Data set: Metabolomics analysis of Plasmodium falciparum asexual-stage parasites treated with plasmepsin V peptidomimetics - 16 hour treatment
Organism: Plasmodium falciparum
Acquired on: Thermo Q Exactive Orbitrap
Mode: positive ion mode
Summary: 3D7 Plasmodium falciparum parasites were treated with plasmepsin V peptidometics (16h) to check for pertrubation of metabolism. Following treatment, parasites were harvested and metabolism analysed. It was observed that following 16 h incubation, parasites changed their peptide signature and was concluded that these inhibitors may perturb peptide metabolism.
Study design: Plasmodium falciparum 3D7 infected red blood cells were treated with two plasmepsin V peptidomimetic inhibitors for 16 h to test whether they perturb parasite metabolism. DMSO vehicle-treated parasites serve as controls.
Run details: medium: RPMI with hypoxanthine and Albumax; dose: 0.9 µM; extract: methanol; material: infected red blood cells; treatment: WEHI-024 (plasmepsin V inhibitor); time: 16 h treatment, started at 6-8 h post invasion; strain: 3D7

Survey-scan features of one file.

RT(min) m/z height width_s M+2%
4.57 612.554 3.0e5 6 -
4.57 843.726 2.0e5 37 -
4.57 154.086 1.5e5 8 -
4.57 269.128 1.4e5 10 -
4.57 214.107 1.3e5 8 -
4.57 90.633 1.1e5 27 -
4.57 173.117 7.3e4 12 -
4.59 453.844 3.3e5 8 -
4.59 767.534 2.6e5 42 -
4.59 215.102 1.9e5 5 -
4.59 828.699 1.7e5 8 -
4.59 636.555 9.0e4 6 -
4.59 180.065 8.4e4 13 -
4.59 155.106 7.9e4 13 -
4.60 331.253 3.8e5 5 -
4.60 224.092 2.9e5 3 -
4.60 718.591 8.5e4 9 -
4.62 193.143 3.5e5 5 -
4.62 388.253 3.0e5 6 -
4.62 464.333 2.8e5 4 -
4.62 833.649 2.6e5 18 -
4.62 215.125 2.3e5 4 -
4.62 210.112 1.9e5 4 -
4.62 185.117 9.7e4 12 -
4.62 183.101 7.0e4 11 -
4.63 240.086 3.5e5 4 -
4.63 391.283 2.5e5 189 -
4.63 171.101 2.5e5 4 -
4.63 245.135 2.4e5 3 -
4.63 169.086 2.2e5 6 -
4.63 200.092 2.1e5 5 -
4.63 195.065 2.1e5 4 -
4.63 196.097 2.0e5 9 -
4.63 239.138 1.7e5 8 -
4.63 100.112 9.6e4 6 -
4.63 92.044 6.5e4 9 -
4.65 230.102 3.7e5 7 -
4.65 227.677 3.1e5 4 -
4.65 308.568 3.0e5 3 -
4.65 745.552 2.8e5 12 -
4.65 184.097 1.8e5 6 -
4.65 590.856 1.7e5 21 -
4.65 188.128 1.5e5 5 -
4.65 496.374 8.6e4 10 -
4.66 177.127 1.8e5 8 -
4.66 413.860 1.7e5 22 -
4.66 212.149 1.3e5 15 -
4.68 442.900 3.9e5 133 -
4.68 259.165 2.2e5 7 -
4.68 473.339 2.1e5 4 -
4.68 739.507 1.2e5 4 -
4.68 733.613 1.0e5 8 -
4.68 90.185 4.7e4 10 -
4.69 791.550 1.2e5 6 -
4.69 850.586 4.9e4 12 -
4.71 166.050 2.4e5 49 -
4.71 946.792 2.3e5 174 -
4.71 209.165 1.8e5 14 -
4.71 220.058 1.8e5 23 -
4.71 813.546 1.8e5 44 -
4.71 87.176 1.5e5 17 -
4.71 226.180 1.3e5 5 -
4.71 836.536 1.2e5 30 -
4.73 247.166 3.3e5 15 -
4.73 649.631 2.1e5 48 -
4.73 792.551 1.5e5 18 -
4.73 229.181 1.4e5 17 -
4.73 87.511 1.3e5 16 -
4.73 370.354 1.2e5 8 -
4.73 829.709 1.1e5 6 -
4.73 776.613 1.1e5 12 -
4.73 90.066 9.7e4 6 -
4.73 289.293 9.4e4 7 -
4.73 801.812 9.0e4 26 -
4.73 87.518 5.3e4 6 -
4.73 856.505 4.3e4 10 -
4.74 508.846 2.8e5 129 -
4.74 720.541 2.4e5 30 -
4.74 697.522 1.9e5 11 -
4.74 268.190 1.4e5 22 -
4.74 537.872 1.1e5 7 -
4.74 160.097 5.6e4 6 -
4.74 517.864 4.4e4 6 -
4.74 174.112 3.6e4 6 -
4.76 358.892 3.4e5 152 -
4.76 738.810 2.1e5 164 -
4.77 779.576 2.1e5 50 -
4.77 794.565 1.6e5 25 -
4.77 268.103 1.5e5 6 -
4.77 646.612 1.4e5 17 -
4.77 90.633 1.2e5 9 -
4.77 383.330 1.2e5 14 -
4.77 838.622 1.1e5 22 -
4.77 90.066 1.0e5 5 -
4.77 848.572 1.0e5 8 -
4.77 310.310 9.7e4 20 -
4.77 235.080 9.2e4 10 -
4.77 128.969 8.9e4 5 -
4.77 128.936 5.3e4 6 -
4.77 274.897 4.5e4 67 -
4.79 654.828 3.3e5 167 -
4.79 118.086 2.2e5 63 -
4.79 579.864 1.6e5 6 -
4.79 838.553 1.3e5 24 -
4.79 177.091 9.0e4 5 -
4.79 660.554 8.1e4 20 -
4.79 148.039 7.9e4 17 -
4.79 236.180 7.4e4 6 -
4.79 87.518 6.5e4 19 -
4.80 663.846 1.6e5 13 -
4.80 990.758 8.6e4 8 -
4.80 251.164 4.8e4 16 -
4.80 755.573 4.8e4 6 -
4.80 276.914 3.9e4 6 -
4.82 748.572 2.3e5 9 -
4.82 744.596 1.6e5 14 -
4.82 762.507 1.1e5 45 -
4.82 634.539 8.3e4 6 -
4.82 915.792 7.6e4 6 -
4.82 784.504 5.0e4 8 -
4.83 771.567 1.0e5 6 -
4.83 322.271 1.0e5 13 -
4.83 87.287 4.0e4 21 -
4.83 156.076 4.0e4 35 -
4.85 236.922 8.1e4 22 -
4.86 552.809 2.9e5 171 -
4.86 773.584 1.4e5 5 -
4.86 538.518 1.2e5 10 -
4.86 610.539 8.8e4 6 -
4.86 114.091 8.7e4 18 -
4.86 643.524 7.4e4 5 -
4.86 760.774 5.9e4 9 -
4.86 90.185 4.1e4 19 -
4.88 765.521 1.1e5 15 -
4.88 506.873 1.1e5 6 -
4.88 393.863 1.0e5 9 -
4.88 769.811 8.5e4 9 -
4.88 90.066 8.0e4 11 -
4.88 692.519 7.7e4 13 -
4.88 645.539 5.5e4 6 -
4.89 862.810 2.1e5 169 -
4.89 194.117 2.1e5 74 -
4.89 186.124 1.4e5 31 -
4.89 810.527 5.9e4 10 -
4.89 296.900 5.1e4 21 -
4.89 1220.724 5.0e4 6 -
4.89 727.559 4.5e4 7 -
4.91 674.836 1.9e5 5 -
4.91 471.353 1.7e5 40 -
4.91 636.554 1.1e5 6 -
4.91 212.033 8.8e4 6 -
4.91 385.345 8.2e4 18 -
4.91 166.975 3.9e4 15 -
4.91 132.102 3.7e4 6 -
4.93 648.627 3.9e5 83 -
4.93 195.101 1.8e5 126 -
4.93 179.106 1.5e5 9 -
4.93 537.874 1.2e5 3 -
4.93 86.952 1.2e5 17 -
4.93 256.058 1.2e5 16 -
4.93 90.633 1.1e5 6 -
4.93 611.867 8.5e4 9 -
4.93 633.850 7.4e4 20 -
4.93 280.263 4.4e4 15 -
4.94 161.096 1.2e5 13 -
4.94 926.784 9.8e4 8 -
4.94 791.546 9.4e4 9 -
4.94 128.070 8.3e4 6 -
4.94 128.970 8.1e4 11 -
4.94 170.950 7.0e4 12 -
4.94 174.055 6.6e4 13 -
4.94 320.904 4.0e4 18 -
4.96 222.112 4.2e4 10 -
4.96 782.771 3.7e4 8 -
4.97 685.827 1.5e5 6 -
4.97 781.599 9.7e4 5 -
4.97 888.528 9.5e4 11 -
4.97 639.574 9.3e4 7 -
4.97 403.886 7.5e4 6 -
4.97 340.902 3.7e4 30 -
4.99 795.573 9.7e4 6 -
5.00 486.837 2.8e5 113 -
5.00 128.943 8.8e4 4 -
5.00 775.540 6.7e4 18 -
5.00 839.557 3.8e4 14 -
5.00 714.503 3.6e4 10 -
5.02 235.921 1.2e5 23 -
5.02 777.559 1.0e5 23 -
5.02 990.756 8.5e4 12 -
5.03 836.671 1.8e5 8 -
5.03 87.735 1.1e5 6 -
5.03 549.869 8.3e4 9 -
5.03 199.169 7.6e4 8 -
5.03 87.063 4.2e4 6 -
5.03 472.356 3.9e4 39 -
5.05 822.793 2.0e5 90 -
5.05 106.971 1.0e5 15 -
5.05 760.777 7.4e4 14 -
5.05 840.570 7.1e4 25 -
5.05 465.886 7.0e4 10 -
5.06 781.552 1.7e5 14 -
5.06 957.782 8.4e4 6 -
5.06 539.846 8.0e4 8 -
5.06 577.517 6.7e4 8 -
5.06 772.518 5.0e4 15 -
5.06 135.101 4.2e4 20 -
5.08 224.128 7.6e4 5 -
5.08 755.576 6.7e4 14 -
5.10 151.096 2.4e5 47 -
5.10 168.123 1.0e5 21 -
5.10 447.850 8.1e4 10 -
5.10 592.798 8.0e4 7 -
5.10 776.614 7.8e4 9 -
5.11 163.123 1.7e5 13 -
5.11 885.796 7.4e4 11 -
5.11 251.163 5.8e4 5 -
5.11 382.903 5.6e4 7 -
5.13 658.772 1.3e5 131 -
5.13 926.783 1.1e5 10 -
5.13 559.855 9.2e4 5 -
5.13 810.523 5.8e4 14 -
5.13 647.615 5.6e4 21 -
5.14 748.579 1.3e5 29 -
5.14 698.790 1.1e5 13 -
5.14 173.078 1.0e5 32 -
5.14 90.633 9.7e4 13 -
5.14 87.735 9.2e4 4 -
5.14 381.903 8.4e4 25 -
5.14 830.712 7.6e4 6 -
5.14 155.081 7.1e4 10 -
5.14 466.843 6.5e4 9 -
5.14 759.321 6.3e4 3 -
5.14 340.860 4.0e4 20 -
5.16 614.809 1.3e5 101 -
5.16 823.559 7.5e4 23 -
5.16 90.066 6.1e4 16 -
5.16 222.112 5.9e4 11 -
5.16 763.504 5.3e4 13 -
5.16 239.089 5.2e4 11 -
5.17 717.831 7.6e4 22 -
5.17 87.518 5.6e4 4 -
5.17 340.862 4.2e4 23 -
5.17 151.032 3.7e4 9 -
5.19 720.773 5.7e4 9 -
5.21 592.831 1.6e5 33 -
5.21 643.837 1.5e5 4 -
5.21 837.542 6.2e4 7 -
5.21 824.563 6.2e4 10 -
5.21 630.617 5.9e4 17 -
5.22 87.400 1.5e5 8 -
5.22 873.797 8.9e4 7 -
5.22 212.032 8.6e4 15 -
5.22 613.558 6.7e4 13 -
5.22 475.873 6.3e4 6 -
5.22 158.154 5.9e4 13 -
5.24 640.585 1.8e5 50 -
5.24 129.957 1.8e5 159 -
5.24 601.847 1.1e5 17 -
5.24 528.888 9.0e4 9 -
5.24 298.922 6.0e4 28 -
5.25 621.855 1.6e5 31 -
5.25 128.970 8.2e4 13 -
5.25 381.878 7.3e4 19 -
5.25 495.883 6.8e4 11 -
5.25 969.777 5.6e4 7 -
5.27 250.118 1.0e5 65 -
5.27 161.096 9.3e4 18 -
5.27 90.633 9.3e4 11 -
5.27 123.055 7.1e4 10 -
5.27 319.903 7.0e4 9 -
5.27 581.837 5.3e4 7 -
5.28 780.590 1.4e5 53 -
5.28 130.957 9.7e4 14 -
5.28 779.831 6.5e4 34 -
5.28 695.850 6.1e4 22 -
5.28 130.966 5.1e4 16 -
5.28 166.975 4.6e4 17 -
5.28 487.868 4.2e4 19 -
5.30 87.400 1.3e5 5 -
5.30 297.921 1.0e5 6 -
5.30 251.164 6.5e4 7 -
5.30 877.802 5.9e4 4 -
5.30 757.619 5.7e4 15 -
5.30 242.101 5.3e4 6 -
5.31 235.080 7.1e4 10 -
5.31 641.589 7.0e4 16 -
5.31 737.577 5.8e4 5 -
5.31 748.628 4.9e4 13 -
5.33 788.554 4.9e4 9 -
5.35 128.943 7.3e4 20 -
5.35 169.949 7.0e4 8 -
5.36 404.388 1.4e5 9 -
5.36 370.354 1.1e5 7 -
5.36 844.731 7.4e4 8 -
5.36 839.558 4.9e4 15 -
5.38 128.963 7.5e4 7 -
5.38 763.506 4.4e4 4 -
5.38 643.526 4.3e4 15 -
5.39 1030.776 2.1e5 154 -
5.39 676.809 1.8e5 172 -
5.39 87.400 1.2e5 9 -
5.39 435.854 6.7e4 5 -
5.39 246.169 6.1e4 16 -
5.39 577.517 5.3e4 12 -
5.41 902.811 6.5e4 10 -
5.41 184.067 3.6e4 41 -
5.42 530.828 1.4e5 103 -
5.42 623.828 5.1e4 10 -
5.44 705.837 1.6e5 39 -
5.44 128.963 8.7e4 12 -
5.44 224.128 7.1e4 23 -
5.44 776.614 5.4e4 13 -
5.44 655.831 4.3e4 10 -
5.44 90.066 3.6e4 20 -
5.45 1041.766 5.2e4 10 -
5.45 903.818 4.3e4 7 -
5.45 790.683 3.8e4 45 -
5.47 748.570 1.0e5 7 -
5.47 128.938 5.6e4 13 -
5.47 856.505 4.5e4 22 -
5.49 357.282 7.1e4 37 -
5.49 904.826 4.8e4 7 -
5.50 790.322 5.5e4 7 -
5.52 747.828 1.7e5 25 -
5.52 208.938 1.6e5 93 -
5.52 1198.740 4.1e4 7 -
5.53 87.400 8.9e4 14 -
5.53 888.528 3.8e4 7 -
5.53 859.660 3.6e4 7 -
5.55 90.633 9.9e4 14 -
5.55 900.797 5.3e4 13 -
5.55 877.802 4.9e4 17 -
5.55 788.554 4.8e4 19 -
5.55 850.782 4.6e4 39 -
5.55 823.662 4.4e4 15 -
5.55 329.005 4.3e4 17 -
5.55 207.159 3.9e4 9 -
5.56 884.792 3.5e5 176 -
5.56 636.791 1.0e5 119 -
5.56 840.699 8.3e4 14 -
5.58 685.828 1.2e5 21 -
5.58 915.793 7.8e4 31 -
5.60 781.599 6.7e4 12 -
5.60 112.087 4.8e4 8 -
5.60 435.855 4.6e4 11 -
5.60 242.101 4.6e4 8 -
5.60 86.952 4.4e4 7 -
5.61 579.864 1.2e5 18 -
5.61 633.850 7.6e4 8 -
5.61 175.086 6.9e4 6 -
5.61 128.966 4.8e4 13 -
5.61 875.782 4.7e4 19 -
5.61 643.526 3.8e4 33 -
5.63 284.221 6.1e4 20 -
5.63 236.072 4.8e4 5 -
5.64 773.649 6.0e4 15 -
5.64 90.744 5.5e4 12 -
5.64 220.117 4.9e4 7 -
5.64 803.689 4.6e4 10 -
5.64 571.850 4.5e4 8 -
5.66 398.884 1.3e5 124 -
5.66 807.635 5.3e4 8 -
5.66 924.800 5.0e4 20 -
5.66 795.569 4.2e4 10 -
5.67 850.587 5.8e4 10 -
5.67 878.808 5.0e4 7 -
5.67 359.921 4.4e4 3 -
5.67 692.521 3.9e4 13 -
5.69 811.797 8.1e4 10 -
5.69 898.783 6.1e4 21 -
5.69 276.914 5.1e4 8 -
5.69 612.835 4.8e4 8 -
5.69 327.007 4.2e4 22 -
5.71 727.819 1.0e5 111 -
5.71 874.787 7.4e4 8 -
5.71 885.794 5.8e4 15 -
5.71 902.814 5.1e4 12 -
5.71 128.070 4.5e4 6 -
5.71 843.303 4.3e4 9 -
5.72 392.287 5.1e4 12 -
5.72 802.568 5.1e4 18 -
5.72 342.886 4.9e4 7 -
5.72 314.902 4.3e4 18 -
5.72 901.801 4.3e4 18 -
5.72 796.521 4.1e4 31 -
5.74 749.582 4.6e4 8 -
5.75 876.798 9.3e4 33 -
5.75 769.809 8.1e4 22 -
5.77 775.540 4.8e4 14 -
5.77 872.769 4.7e4 6 -
5.78 790.320 5.1e4 8 -
5.78 1116.733 4.4e4 11 -
5.78 800.553 4.3e4 14 -
5.78 256.175 4.3e4 7 -
5.80 720.773 4.6e4 7 -
5.80 114.091 4.3e4 8 -
5.82 990.756 8.7e4 102 -
5.83 803.688 4.5e4 27 -
5.86 770.561 7.4e4 7 -
5.86 1158.717 5.0e4 7 -
